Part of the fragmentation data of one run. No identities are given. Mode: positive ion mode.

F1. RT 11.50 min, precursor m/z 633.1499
87.045: 10
225.057: 7
226.045: 8
283.032: 4
286.008: 4
287.008: 4
297.083: 5
299.080: 5
300.061: 3
301.061: 11
355.073: 6
356.072: 5
371.111: 7
372.099: 7
373.099: 20
429.095: 4
447.122: 8
633.153: 100

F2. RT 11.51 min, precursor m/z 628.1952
87.044: 42
223.065: 50
225.042: 33
226.047: 21
229.147: 21
266.998: 22
285.009: 18
286.004: 16
297.085: 28
299.065: 63
300.063: 26
355.070: 100
356.077: 29
359.028: 30
371.104: 89
372.096: 31
373.103: 20
445.119: 36

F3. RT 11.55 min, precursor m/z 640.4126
87.043: 5
200.127: 2
211.950: 3
258.167: 3
261.165: 2
316.721: 2
357.181: 2
358.304: 2
391.313: 3
415.239: 4
546.604: 2
560.972: 2
617.420: 5
617.908: 5
629.745: 3
637.930: 12
638.431: 10
640.410: 100

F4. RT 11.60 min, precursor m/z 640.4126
87.042: 5
133.084: 4
181.977: 4
200.121: 6
209.022: 4
247.005: 4
258.155: 5
269.230: 4
347.193: 4
466.062: 4
489.870: 5
547.832: 4
597.884: 4
598.798: 5
619.423: 4
637.919: 10
638.440: 4
640.412: 100

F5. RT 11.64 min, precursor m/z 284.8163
80.056: 40
83.082: 52
113.135: 40
162.873: 48
201.983: 62
207.210: 44
210.882: 100
220.884: 46
230.902: 50
233.900: 79
239.126: 38
242.280: 40
251.134: 54
261.892: 73
270.058: 46
277.918: 48
279.882: 40
283.123: 40

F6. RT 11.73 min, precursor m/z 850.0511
83.084: 10
140.064: 13
173.087: 10
184.074: 13
184.890: 21
245.935: 10
275.792: 10
482.009: 9
506.127: 11
642.724: 11
675.975: 11
776.769: 10
806.411: 10
807.923: 14
808.000: 100
809.012: 14
848.544: 12
850.045: 40

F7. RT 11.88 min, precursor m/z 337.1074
80.949: 8
83.083: 7
85.063: 6
116.962: 7
128.113: 8
138.053: 7
162.914: 6
179.141: 7
221.228: 6
244.845: 8
292.136: 5
295.176: 8
310.850: 6
313.866: 6
321.328: 6
329.272: 6
335.219: 15
337.107: 100

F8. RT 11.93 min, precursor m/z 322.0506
138.905: 8
197.025: 9
201.013: 9
227.985: 9
228.899: 13
244.886: 9
246.003: 14
249.919: 9
260.020: 15
264.135: 9
284.294: 100
308.034: 24
322.048: 37

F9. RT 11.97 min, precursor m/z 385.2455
92.946: 8
97.064: 8
102.012: 11
119.088: 6
148.037: 7
160.999: 23
224.094: 6
273.118: 21
274.129: 7
275.123: 9
283.146: 8
306.820: 9
338.345: 9
344.033: 6
363.024: 8
383.274: 41
383.340: 8
385.246: 100

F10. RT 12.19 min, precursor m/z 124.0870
123.043: 3
123.059: 7
123.096: 20
123.964: 2
124.037: 4
124.061: 10
124.086: 100

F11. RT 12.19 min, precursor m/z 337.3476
80.947: 8
82.944: 10
123.046: 13
177.118: 11
184.890: 10
190.043: 10
259.025: 15
276.862: 6
287.012: 12
290.890: 7
319.329: 7
335.664: 9
337.345: 100

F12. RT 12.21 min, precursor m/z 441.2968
80.949: 6
135.001: 8
157.028: 7
171.017: 7
228.024: 6
245.993: 8
265.079: 6
323.887: 8
352.676: 13
353.171: 9
353.357: 7
381.213: 10
389.714: 17
400.735: 8
401.204: 9
438.503: 17
439.504: 7
441.298: 100

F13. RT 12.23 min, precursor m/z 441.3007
105.072: 8
160.978: 8
190.904: 14
204.057: 8
280.114: 8
282.132: 8
291.074: 7
344.653: 9
352.685: 11
353.185: 7
353.687: 10
389.708: 32
390.715: 7
394.397: 7
438.466: 7
438.508: 10
439.322: 7
441.297: 100

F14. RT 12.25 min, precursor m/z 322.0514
174.048: 7
184.893: 9
187.993: 10
215.040: 9
236.880: 10
242.847: 6
245.995: 8
254.080: 10
261.914: 4
270.891: 8
278.023: 16
297.892: 6
308.029: 21
320.107: 5
320.229: 10
322.055: 100

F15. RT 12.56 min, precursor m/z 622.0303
167.942: 2
190.900: 2
246.922: 2
247.936: 3
309.959: 2
331.954: 3
351.963: 2
393.963: 2
413.974: 3
455.988: 4
458.988: 2
477.992: 4
540.006: 5
558.013: 3
573.350: 3
619.362: 13
620.366: 3
622.029: 100

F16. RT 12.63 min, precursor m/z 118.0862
76.936: 4
118.088: 100

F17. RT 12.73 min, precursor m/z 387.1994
80.947: 9
107.965: 8
115.967: 12
117.976: 11
163.188: 8
185.220: 8
220.867: 10
260.911: 6
295.184: 10
309.220: 7
321.310: 6
323.684: 7
339.330: 9
343.941: 6
385.115: 6
385.261: 35
385.291: 36
387.201: 100

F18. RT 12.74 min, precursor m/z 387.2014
80.947: 6
184.883: 5
188.031: 6
190.911: 9
253.910: 6
258.108: 8
322.238: 7
338.874: 6
339.347: 20
341.198: 22
342.206: 7
344.275: 13
345.046: 6
346.794: 7
349.267: 10
365.778: 9
385.254: 76
387.198: 100

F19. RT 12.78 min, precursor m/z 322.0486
123.116: 8
152.032: 9
157.119: 13
183.001: 8
186.011: 7
197.018: 7
215.040: 6
216.064: 8
227.991: 6
230.001: 11
252.884: 8
254.216: 6
260.016: 6
278.024: 20
307.195: 8
308.031: 23
320.053: 7
322.048: 100

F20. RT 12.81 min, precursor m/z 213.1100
83.086: 12
114.054: 15
121.064: 6
130.087: 21
183.085: 15
192.004: 10
213.109: 100

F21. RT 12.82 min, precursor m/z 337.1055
80.949: 5
83.088: 9
98.903: 4
177.017: 8
218.041: 9
242.850: 18
294.988: 8
317.116: 7
319.292: 5
320.154: 7
335.220: 9
337.106: 100

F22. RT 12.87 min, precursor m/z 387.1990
82.945: 8
162.903: 8
178.158: 10
181.986: 7
185.889: 7
220.874: 9
300.800: 7
328.325: 7
329.336: 9
339.345: 11
342.791: 12
345.795: 9
352.278: 17
356.284: 13
370.274: 8
385.240: 19
385.297: 12
387.202: 100

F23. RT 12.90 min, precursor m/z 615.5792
131.083: 1
222.114: 2
243.947: 1
254.820: 1
355.059: 1
376.082: 1
411.894: 2
478.725: 1
515.342: 2
573.346: 2
580.536: 1
588.901: 2
591.027: 1
601.671: 2
611.885: 3
612.391: 6
613.413: 1
615.582: 100

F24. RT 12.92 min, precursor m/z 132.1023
86.098: 100
88.004: 66
97.012: 44
101.012: 30
102.948: 25
106.012: 60
109.020: 29
110.015: 32
111.025: 37
115.965: 16
121.017: 37
121.968: 38
132.105: 57

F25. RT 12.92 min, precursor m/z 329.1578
90.977: 19
98.986: 12
110.041: 14
158.975: 12
162.908: 10
238.936: 11
255.909: 14
263.900: 10
264.894: 12
265.888: 11
281.891: 12
282.284: 11
287.154: 16
297.110: 18
304.695: 19
313.291: 13
327.154: 11
329.156: 100

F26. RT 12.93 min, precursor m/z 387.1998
80.948: 54
99.090: 8
100.870: 8
184.886: 7
218.840: 8
218.927: 11
220.983: 10
243.854: 9
324.768: 12
326.137: 7
328.091: 8
339.341: 24
342.767: 7
346.283: 8
363.819: 10
383.258: 8
385.263: 44
387.200: 100

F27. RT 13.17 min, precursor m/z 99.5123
83.996: 28
88.006: 62
96.987: 20
97.009: 100
98.007: 15

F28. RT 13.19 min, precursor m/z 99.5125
79.003: 7
87.936: 7
88.004: 16
88.044: 6
97.010: 100
98.009: 11

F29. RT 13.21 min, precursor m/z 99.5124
74.937: 8
88.005: 25
89.001: 5
97.009: 100

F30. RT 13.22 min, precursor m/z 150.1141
88.069: 8
92.054: 7
112.956: 6
114.092: 5
117.959: 6
132.103: 12
135.105: 6
150.113: 100

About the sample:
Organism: Mus musculus
MS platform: maXis
Treatment: poly I:C, no Streptococcus
Material: liver
Dataset: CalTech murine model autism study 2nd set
